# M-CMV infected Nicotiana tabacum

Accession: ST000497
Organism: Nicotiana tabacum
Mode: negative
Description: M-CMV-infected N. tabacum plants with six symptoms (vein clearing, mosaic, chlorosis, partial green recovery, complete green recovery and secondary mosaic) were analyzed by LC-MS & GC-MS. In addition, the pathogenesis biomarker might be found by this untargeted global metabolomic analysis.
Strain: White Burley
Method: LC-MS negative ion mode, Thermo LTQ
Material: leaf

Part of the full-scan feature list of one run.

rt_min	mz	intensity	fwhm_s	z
0.62	672.8	2.3e3	4	-
0.62	493.9	2.3e3	2	-
0.62	579.1	2.2e3	2	-
0.62	177.1	2.1e3	2	-
0.62	425.0	2.1e3	2	-
0.62	188.1	1.6e3	1	-
0.63	273.0	4.8e3	2	-
0.63	169.0	3.9e3	1	-
0.63	442.8	3.7e3	2	-
0.63	302.8	3.7e3	3	-
0.63	739.1	3.6e3	5	-
0.63	766.3	3.4e3	5	-
0.63	141.0	3.4e3	2	-
0.63	241.0	3.2e3	4	-
0.63	439.8	3.1e3	6	-
0.63	512.9	3.0e3	5	-
0.63	552.0	3.0e3	6	-
0.63	478.9	2.9e3	5	-
0.63	228.1	2.9e3	9	-
0.63	320.0	2.8e3	4	-
0.63	730.8	2.8e3	3	-
0.63	375.9	2.7e3	2	-
0.63	542.5	2.7e3	2	-
0.63	755.8	2.6e3	6	-
0.63	776.8	2.5e3	4	-
0.63	294.9	2.5e3	5	-
0.63	632.7	2.5e3	3	-
0.63	634.7	2.5e3	2	-
0.63	654.9	2.5e3	3	1
0.63	582.9	2.4e3	2	-
0.63	495.9	2.4e3	4	-
0.63	414.9	2.4e3	3	-
0.63	742.8	2.3e3	2	-
0.63	694.0	2.3e3	6	-
0.63	394.0	2.2e3	2	-
0.63	733.9	2.1e3	6	-
0.63	585.0	2.1e3	2	-
0.63	846.9	2.0e3	3	-
0.63	562.8	2.0e3	2	-
0.63	594.9	1.7e3	4	-
0.63	626.1	1.7e3	7	-
0.63	532.9	4.4e3	4	1
0.63	211.9	4.0e3	3	-
0.63	384.8	3.9e3	2	-
0.63	703.9	3.7e3	1	-
0.63	720.3	3.6e3	5	-
0.63	484.9	3.2e3	3	-
0.63	523.8	3.0e3	3	-
0.63	468.8	2.9e3	3	-
0.63	716.7	2.9e3	3	-
0.63	682.8	2.9e3	4	-
0.63	258.0	2.9e3	3	-
0.63	395.0	2.8e3	3	-
0.63	140.0	2.7e3	2	-
0.63	314.9	2.6e3	2	-
0.63	851.2	2.6e3	2	-
0.63	616.7	2.6e3	3	-
0.63	698.8	2.5e3	2	-
0.63	596.9	2.5e3	8	-
0.63	865.5	2.5e3	3	-
0.63	294.0	2.4e3	2	-
0.63	614.8	2.4e3	2	-
0.63	718.7	2.4e3	4	-
0.63	535.1	2.4e3	4	-
0.63	985.7	2.4e3	2	-
0.63	525.9	2.3e3	8	-
0.63	892.8	2.3e3	5	-
0.63	618.9	2.3e3	3	-
0.63	769.7	2.3e3	6	-
0.63	530.9	2.2e3	2	-
0.63	421.9	2.2e3	3	-
0.63	666.0	2.2e3	4	-
0.63	318.9	2.2e3	7	-
0.63	799.5	2.2e3	3	-
0.63	678.3	2.2e3	3	-
0.63	762.8	2.1e3	3	-
0.63	205.1	2.1e3	3	-
0.63	728.9	2.1e3	4	-
0.63	774.8	2.1e3	3	-
0.63	653.0	2.0e3	4	-
0.63	509.0	2.0e3	7	-
0.63	524.8	2.0e3	8	-
0.63	480.0	1.8e3	8	-
0.63	713.4	1.7e3	4	-
0.63	457.9	1.7e3	3	-
0.63	497.0	1.7e3	4	-
0.64	538.9	4.5e3	3	-
0.64	260.1	4.4e3	5	-
0.64	475.8	4.2e3	3	-
0.64	549.9	4.1e3	5	-
0.64	474.7	3.9e3	2	-
0.64	708.6	3.9e3	3	-
0.64	120.0	3.7e3	3	-
0.64	435.7	3.5e3	3	-
0.64	929.9	3.3e3	4	-
0.64	339.9	3.3e3	3	-
0.64	440.9	3.3e3	5	-
0.64	642.7	3.3e3	3	-
0.64	771.8	3.2e3	3	-
0.64	477.9	3.1e3	4	-
0.64	778.7	3.0e3	3	-
0.64	782.6	2.9e3	3	1
0.64	574.9	2.8e3	6	-
0.64	498.8	2.7e3	3	-
0.64	970.8	2.7e3	4	-
0.64	725.7	2.7e3	4	-
0.64	719.5	2.7e3	6	-
0.64	523.0	2.6e3	5	-
0.64	878.8	2.5e3	3	-
0.64	728.1	2.4e3	4	-
0.64	679.8	2.4e3	2	-
0.64	827.8	2.4e3	2	-
0.64	671.8	2.3e3	3	-
0.64	913.6	2.3e3	4	-
0.64	460.0	2.3e3	3	-
0.64	909.8	2.3e3	3	-
0.64	687.9	2.2e3	3	-
0.64	178.0	2.2e3	3	-
0.64	625.1	2.2e3	3	-
0.64	872.6	2.1e3	2	-
0.64	597.8	1.9e3	3	-
0.64	608.9	1.8e3	5	-
0.64	649.7	1.8e3	4	-
0.64	810.8	1.8e3	4	-
0.64	689.8	1.8e3	3	-
0.64	813.9	1.8e3	2	-
0.64	473.9	1.8e3	5	-
0.64	634.0	1.7e3	6	-
0.64	660.9	1.6e3	5	-
0.64	831.8	1.2e3	3	-
0.65	539.9	4.9e3	2	-
0.65	601.6	4.4e3	2	-
0.65	568.8	4.2e3	4	1
0.65	300.8	4.1e3	3	-
0.65	600.5	3.9e3	3	-
0.65	504.9	3.9e3	4	-
0.65	537.9	3.6e3	3	-
0.65	780.0	3.6e3	4	-
0.65	706.8	3.4e3	3	1
0.65	605.8	3.2e3	5	-
0.65	713.0	3.2e3	4	-
0.65	735.7	3.0e3	4	-
0.65	651.0	2.8e3	5	-
0.65	499.7	2.6e3	2	-
0.65	976.5	2.6e3	3	-
0.65	839.7	2.5e3	4	-
0.65	965.7	2.4e3	2	-
0.65	726.6	2.3e3	5	-
0.65	830.2	2.3e3	5	-
0.65	546.9	2.2e3	7	-
0.65	802.9	2.2e3	4	-
0.65	861.8	2.2e3	3	-
0.65	922.5	2.2e3	3	-
0.65	945.6	2.2e3	5	1
0.65	660.0	2.1e3	3	-
0.65	997.5	2.0e3	3	-
0.65	960.5	1.9e3	3	-
0.65	786.5	1.7e3	4	-
0.65	794.1	1.7e3	4	-
0.65	824.1	1.5e3	7	-
0.66	804.3	4.5e3	3	-
0.66	805.4	4.1e3	4	-
0.66	702.6	3.8e3	3	-
0.66	770.9	3.7e3	3	-
0.66	746.8	3.6e3	3	1
0.66	461.9	3.5e3	3	-
0.66	130.1	3.1e3	4	-
0.66	548.9	3.1e3	4	-
0.66	565.1	2.9e3	8	-
0.66	700.7	2.9e3	4	-
0.66	722.0	2.5e3	4	1
0.66	748.8	2.3e3	3	-
0.66	987.3	2.2e3	3	-
0.66	784.7	2.2e3	5	-
0.66	910.6	2.1e3	2	-
0.66	690.8	2.1e3	5	-
0.66	871.7	2.1e3	3	-
0.66	940.9	2.0e3	4	-
0.66	545.9	1.9e3	5	-
0.66	881.6	1.9e3	2	-
0.66	646.8	1.7e3	4	-
0.66	631.9	1.6e3	5	-
0.66	932.4	1.6e3	4	-
0.66	663.9	1.4e3	3	-
0.66	218.9	4.7e3	12	-
0.66	217.9	4.6e3	2	-
0.66	485.8	4.6e3	3	-
0.66	486.7	4.4e3	4	-
0.66	585.8	4.1e3	3	1
0.66	568.2	4.0e3	5	-
0.66	126.1	3.5e3	5	-
0.66	905.7	3.4e3	2	-
0.66	685.8	3.2e3	4	-
0.66	385.9	3.2e3	6	-
0.66	773.8	3.2e3	2	-
0.66	425.0	3.1e3	3	-
0.66	688.9	3.0e3	4	-
0.66	845.8	2.9e3	3	-
0.66	710.8	2.9e3	4	-
0.66	759.8	2.8e3	3	-
